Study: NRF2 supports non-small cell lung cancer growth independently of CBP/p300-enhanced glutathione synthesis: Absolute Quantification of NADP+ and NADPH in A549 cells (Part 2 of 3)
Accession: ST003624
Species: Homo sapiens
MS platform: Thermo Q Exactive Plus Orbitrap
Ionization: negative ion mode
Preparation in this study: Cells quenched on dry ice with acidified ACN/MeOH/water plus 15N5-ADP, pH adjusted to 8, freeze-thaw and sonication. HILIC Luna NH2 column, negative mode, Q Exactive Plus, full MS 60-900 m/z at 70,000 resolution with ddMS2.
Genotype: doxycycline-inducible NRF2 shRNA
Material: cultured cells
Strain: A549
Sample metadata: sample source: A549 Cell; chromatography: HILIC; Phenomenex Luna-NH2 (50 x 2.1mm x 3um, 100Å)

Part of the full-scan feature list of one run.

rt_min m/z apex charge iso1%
0.49 228.151 1.4e5 - -
0.49 532.984 6.6e5 - -
0.49 450.981 5.9e5 - -
0.49 112.052 4.3e5 - -
0.49 577.009 3.8e5 - -
0.49 518.968 2.2e5 - -
0.49 598.955 1.9e5 - -
0.49 277.995 1.2e5 - -
0.50 331.000 1.2e6 - -
0.50 248.997 8.0e5 - -
0.50 567.987 6.4e5 - -
0.50 182.013 6.3e5 - -
0.50 70.340 4.6e5 - -
0.50 661.971 3.5e5 - -
0.50 545.974 2.9e5 - -
0.50 165.077 2.7e5 - -
0.50 82.003 2.5e5 - -
0.50 359.031 2.2e5 - -
0.51 614.987 8.2e5 - -
0.51 108.007 5.8e5 - -
0.51 762.961 5.8e5 1 38
0.51 471.009 3.6e5 - -
0.51 268.104 2.4e5 - -
0.51 653.990 2.3e5 - -
0.51 142.027 2.2e5 - -
0.51 822.980 1.9e5 - -
0.51 682.975 1.8e5 - -
0.51 70.340 1.2e6 - -
0.51 495.008 1.2e6 - -
0.51 413.003 1.2e6 - -
0.51 478.975 1.1e6 - -
0.51 627.978 9.2e5 - -
0.51 326.111 8.2e5 - -
0.51 586.975 6.9e5 - -
0.51 388.156 6.7e5 - -
0.51 732.985 5.6e5 - -
0.51 553.990 4.3e5 - -
0.51 814.989 4.2e5 - -
0.51 403.021 3.2e5 - -
0.51 807.993 2.0e5 - -
0.52 65.015 1.6e6 - -
0.52 642.981 1.4e6 - -
0.52 510.026 1.4e6 1 24
0.52 282.120 1.3e6 - -
0.52 440.998 1.1e6 - -
0.52 724.985 1.0e6 1 17
0.52 668.979 9.4e5 - -
0.52 575.497 9.2e5 - -
0.52 567.028 8.8e5 - -
0.52 731.993 8.5e5 2 54
0.52 210.008 7.5e5 - -
0.52 696.990 6.4e5 - -
0.52 485.025 6.3e5 - -
0.52 778.993 6.1e5 - -
0.52 702.972 5.9e5 - -
0.52 594.992 5.7e5 - -
0.52 813.997 5.3e5 2 56
0.52 223.002 5.1e5 - -
0.52 635.015 4.7e5 - -
0.52 832.985 4.6e5 2 62
0.52 680.958 4.2e5 - -
0.52 687.009 4.1e5 - -
0.52 743.975 3.5e5 - -
0.52 63.891 3.3e5 - -
0.52 126.997 2.5e5 - -
0.52 533.993 1.3e6 2 34
0.52 61.227 1.2e6 - -
0.52 493.995 1.2e6 - -
0.52 709.979 9.6e5 - -
0.52 649.990 9.6e5 - -
0.52 791.984 8.3e5 - -
0.52 223.035 8.1e5 - -
0.52 750.981 7.5e5 - -
0.52 649.032 7.3e5 - -
0.52 79.452 7.3e5 - -
0.52 772.994 5.6e5 - -
0.52 620.969 4.9e5 - -
0.52 526.985 4.3e5 - -
0.52 669.481 3.3e5 - -
0.52 735.993 3.1e5 - -
0.52 467.006 2.2e5 - -
0.52 70.452 2.0e5 - -
0.53 71.014 1.1e6 - -
0.53 141.005 9.3e5 - -
0.53 749.535 3.4e5 - -
0.53 141.028 1.0e6 - -
0.53 223.005 7.9e5 - -
0.53 142.996 2.9e5 - -
0.53 211.009 2.5e5 - -
0.54 79.452 8.1e5 - -
0.54 751.483 4.9e5 - -
0.54 339.200 4.8e5 - -
0.54 741.007 4.7e5 - -
0.54 781.006 4.4e5 - -
0.54 854.997 4.2e5 - -
0.54 646.020 4.1e5 - -
0.54 613.004 2.9e5 - -
0.54 465.018 2.5e5 - -
0.54 838.001 2.3e5 - -
0.54 571.987 2.3e5 - -
0.54 387.074 2.3e5 - -
0.54 469.065 1.6e6 - -
0.54 61.227 1.6e6 - -
0.54 686.520 1.6e6 - -
0.54 698.500 1.1e6 - -
0.54 151.062 9.1e5 - -
0.54 744.516 4.2e5 - -
0.54 122.023 3.8e5 - -
0.54 305.057 3.4e5 - -
0.54 872.539 2.3e5 2 161
0.55 365.268 1.5e6 - -
0.55 879.547 6.6e5 - -
0.55 821.505 5.6e5 - -
0.55 891.528 5.2e5 - -
0.55 82.003 4.7e5 - -
0.55 802.517 4.5e5 - -
0.55 683.011 4.4e5 - -
0.55 325.185 3.0e5 - -
0.55 237.036 2.3e5 - -
0.55 401.042 1.9e5 - -
0.55 761.013 1.5e6 - -
0.55 261.059 1.4e6 - -
0.55 862.004 1.2e6 - -
0.55 674.037 8.8e5 - -
0.55 182.075 8.5e5 - -
0.55 101.025 6.9e5 - -
0.55 636.044 6.1e5 - -
0.55 592.030 5.5e5 - -
0.55 872.038 5.2e5 - -
0.55 343.063 4.0e5 - -
0.55 867.019 4.0e5 - -
0.55 71.028 2.9e5 - -
0.55 68.783 2.2e5 - -
0.56 206.005 7.9e5 - -
0.56 293.012 5.2e5 - -
0.56 679.512 3.9e5 - -
0.56 238.093 2.8e5 - -
0.56 704.111 1.8e6 1 21
0.56 89.025 1.5e6 - -
0.56 843.017 1.1e6 - -
0.56 809.525 1.1e6 2 55
0.56 786.113 1.0e6 - -
0.56 739.503 9.8e5 - -
0.56 153.017 9.5e5 - -
0.56 390.035 9.5e5 - -
0.56 749.033 8.3e5 - -
0.56 831.036 8.2e5 - -
0.56 785.016 7.4e5 2 68
0.56 884.018 7.0e5 - -
0.56 826.017 6.8e5 - -
0.56 715.542 6.4e5 - -
0.56 563.014 6.2e5 - -
0.56 85.030 6.1e5 - -
0.56 311.169 5.7e5 - -
0.56 662.011 5.4e5 2 45
0.56 447.271 5.3e5 - -
0.56 708.031 4.6e5 - -
0.56 265.148 3.9e5 - -
0.56 359.120 3.6e5 - -
0.56 860.995 3.1e5 - -
0.56 137.761 3.1e5 - -
0.56 73.003 2.6e5 - -
0.56 64.808 2.0e5 - -
0.56 79.564 1.8e5 - -
0.56 88.563 1.8e5 - -
0.57 604.016 1.8e6 - -
0.57 768.524 1.8e6 - -
0.57 780.002 1.7e6 2 53
0.57 838.546 1.5e6 - -
0.57 310.151 1.4e6 - -
0.57 657.499 1.3e6 - -
0.57 797.544 1.3e6 - -
0.57 720.012 1.2e6 - -
0.57 128.005 1.1e6 - -
0.57 76.258 9.8e5 - -
0.57 865.030 9.1e5 - -
0.57 308.031 8.2e5 - -
0.57 281.249 8.1e5 - -
0.57 802.017 8.0e5 - -
0.57 96.759 7.7e5 - -
0.57 731.035 7.0e5 - -
0.57 370.011 6.6e5 - -
0.57 628.023 6.5e5 - -
0.57 791.027 6.5e5 - -
0.57 117.260 6.2e5 - -
0.57 659.003 5.8e5 - -
0.57 790.537 5.4e5 - -
0.57 862.507 5.2e5 - -
0.57 88.564 4.8e5 - -
0.57 452.014 3.9e5 - -
0.57 609.490 3.8e5 - -
0.57 638.513 3.6e5 - -
0.57 635.993 3.1e5 - -
0.57 765.013 2.9e5 - -
0.57 95.014 2.5e5 - -
0.57 82.115 2.3e5 - -
0.57 85.595 2.3e5 - -
0.57 93.476 2.0e5 - -
0.57 616.999 5.4e5 - -
0.58 288.008 1.0e6 - -
0.58 501.242 8.1e5 - -
0.58 839.046 5.9e5 - -
0.58 784.031 4.6e5 - -
0.58 155.033 4.4e5 - -
0.58 691.493 3.8e5 - -
0.58 691.190 3.8e5 - -
0.58 62.187 2.4e5 - -
0.58 577.550 1.8e5 - -
0.58 891.027 1.0e6 - -
0.58 850.526 9.9e5 - -
0.58 645.519 9.2e5 - -
0.58 419.240 9.0e5 - -
0.58 638.010 8.2e5 - -
0.58 457.019 7.8e5 - -
0.58 119.035 5.4e5 - -
0.58 604.518 4.8e5 - -
0.58 703.514 4.7e5 - -
0.58 597.008 4.6e5 - -
0.58 144.025 4.6e5 - -
0.58 690.094 4.1e5 - -
0.58 873.985 3.8e5 - -
0.58 792.484 3.6e5 - -
0.58 622.081 3.4e5 - -
0.58 87.009 2.6e5 - -
0.59 727.522 1.6e6 - -
0.59 709.023 1.2e6 - -
0.59 608.989 1.2e6 - -
0.59 161.046 9.1e5 - -
0.59 790.035 8.2e5 - -
0.59 608.091 6.2e5 - -
0.59 844.965 5.9e5 - -
0.59 720.514 5.4e5 - -
0.59 761.517 5.3e5 - -
0.59 888.991 5.3e5 - -
0.59 323.096 4.8e5 - -
0.59 673.029 4.6e5 - -
0.59 843.518 4.2e5 - -
0.59 222.062 4.0e5 - -
0.59 616.498 1.4e6 - -
0.59 769.024 6.8e5 - -
0.59 458.076 6.5e5 - -
0.59 650.492 4.0e5 - -
0.59 838.000 3.3e5 - -
0.59 125.005 1.8e5 - -
0.60 212.065 1.5e6 - -
0.60 464.016 9.3e5 - -
0.60 241.093 4.6e5 - -
0.60 772.098 3.1e5 - -
0.60 131.036 2.5e5 - -
0.60 65.015 1.7e6 - -
0.60 526.087 8.5e5 - -
0.60 403.083 8.1e5 - -
0.60 539.023 6.8e5 - -
0.60 376.072 6.1e5 - -
0.60 518.022 5.4e5 - -
0.60 540.080 4.5e5 - -
0.60 702.973 2.7e5 - -
0.60 70.452 2.4e5 - -
0.61 575.997 1.7e6 - -
0.61 553.013 1.4e6 - -
0.61 444.085 1.3e6 - -
0.61 280.078 1.3e6 - -
0.61 362.081 1.2e6 - -
0.61 354.016 1.2e6 - -
0.61 436.020 1.1e6 - -
0.61 606.076 1.1e6 - -
0.61 690.992 1.1e6 - -
0.61 806.988 9.9e5 - -
0.61 79.452 9.4e5 - -
0.61 679.010 9.1e5 - -
0.61 523.001 8.9e5 - -
0.61 225.062 7.6e5 - -
0.61 375.015 7.3e5 - -
0.61 703.013 6.1e5 - -
0.61 605.005 5.9e5 - -
0.61 227.202 5.5e5 - -
0.61 897.504 4.8e5 - -
0.61 814.988 3.8e5 - -
0.61 743.974 3.8e5 - -
0.61 784.977 3.7e5 - -
0.61 296.136 3.5e5 - -
0.61 447.037 3.2e5 - -
0.61 63.891 2.6e5 - -
0.61 73.003 2.5e5 - -
0.61 560.979 1.3e6 - -
0.61 567.987 7.8e5 - -
0.61 180.060 6.6e5 - -
0.61 546.020 6.5e5 - -
0.61 294.069 5.0e5 - -
0.61 710.482 3.3e5 - -
0.61 526.986 3.1e5 - -
0.61 881.051 2.5e5 - -
0.62 360.066 1.6e6 1 17
0.62 688.079 5.9e5 - -
0.62 691.493 2.5e5 - -
0.62 328.078 1.2e6 - -
0.62 744.014 6.5e5 - -
0.62 770.082 3.7e5 - -
0.62 534.015 2.3e5 - -
0.63 230.047 1.8e6 - -
0.63 278.062 1.7e6 - -
0.63 524.072 1.6e6 - -
0.63 492.084 1.4e6 - -
0.63 410.081 1.4e6 1 15
0.63 240.081 1.2e6 1 27
0.63 148.044 1.2e6 - -
0.63 574.087 8.9e5 - -
0.63 312.050 6.2e5 - -
0.63 476.056 6.1e5 - -
0.63 622.071 5.5e5 - -
0.63 656.091 3.9e5 - -
0.63 511.025 3.6e5 - -
0.63 884.018 3.3e5 - -
0.63 860.998 2.9e5 - -
0.63 182.044 2.7e5 - -
0.63 833.488 2.5e5 - -
0.63 203.083 1.5e6 - -
0.63 272.013 1.2e6 - -
0.63 285.086 7.8e5 - -
0.63 586.975 5.2e5 1 40
0.63 704.077 4.0e5 - -
0.63 197.063 3.7e5 - -
0.63 499.061 3.4e5 - -
0.63 751.482 3.4e5 - -
0.63 680.959 3.4e5 - -
0.63 558.060 3.3e5 - -
0.63 199.170 2.7e5 - -
0.63 223.041 2.6e5 - -
0.63 568.981 2.5e5 - -
0.64 458.063 1.3e6 - -
0.64 540.066 1.0e6 - -
0.64 394.053 6.5e5 - -
0.64 141.035 5.0e5 - -
0.64 222.988 2.8e5 - -
0.64 449.091 2.6e5 - -
0.64 374.245 2.6e5 - -
0.64 198.039 2.5e5 - -
0.64 376.061 1.4e6 - -
0.64 294.058 1.4e6 - -
0.64 580.059 1.2e6 - -
0.64 326.141 9.7e5 - -
0.64 244.138 7.4e5 - -
0.64 501.118 5.4e5 - -
0.64 465.018 3.7e5 - -
0.64 408.144 3.3e5 - -
0.64 490.146 2.7e5 - -
0.64 141.065 2.6e5 - -
0.64 367.089 2.4e5 - -
0.64 786.081 2.3e5 - -
0.64 430.069 1.9e5 - -
0.65 662.062 7.4e5 - -
0.65 419.114 7.2e5 - -
0.65 293.177 5.8e5 - -
0.65 744.067 4.8e5 - -
0.65 168.067 4.6e5 - -
0.65 583.120 3.7e5 - -
0.65 375.179 3.2e5 - -
0.65 665.124 3.2e5 - -
0.65 337.111 7.9e5 - -
0.65 239.127 4.3e5 - -
0.65 566.044 4.2e5 - -
0.65 129.006 3.7e5 - -
0.65 141.047 2.3e5 - -
0.66 157.124 1.2e6 - -
0.66 401.266 9.5e5 1 40
0.66 754.974 6.0e5 - -
0.66 623.984 4.3e5 - -
0.66 716.997 3.9e5 - -
0.66 836.978 3.9e5 - -
0.66 365.032 3.1e5 - -
0.66 648.048 2.8e5 - -
0.66 613.003 1.8e5 - -
0.66 135.971 8.1e5 - -
0.66 194.989 7.1e5 - -
0.66 813.016 5.8e5 - -
0.66 140.992 3.9e5 - -
0.66 746.987 3.7e5 - -
0.66 471.118 3.7e5 - -
0.66 172.092 2.3e5 - -
0.66 325.126 2.2e5 - -
0.67 731.013 1.4e6 - -
0.67 637.081 1.1e6 1 21
0.67 634.994 9.3e5 - -
0.67 607.000 3.8e5 - -
0.67 389.116 3.8e5 - -
0.67 514.030 2.4e5 - -
0.67 630.961 1.6e5 - -
0.67 442.993 1.7e6 1 13
0.67 552.992 1.5e6 - -
0.67 590.968 1.3e6 - -
0.67 582.981 1.1e6 1 18
0.67 524.997 1.1e6 - -
0.67 672.971 1.0e6 - -
0.67 508.965 1.0e6 - -
0.67 402.038 1.0e6 - -
0.67 238.031 9.9e5 - -
0.67 528.367 9.8e5 1 31
0.67 664.984 8.2e5 - -
0.67 366.994 7.4e5 - -
0.67 484.041 6.8e5 - -
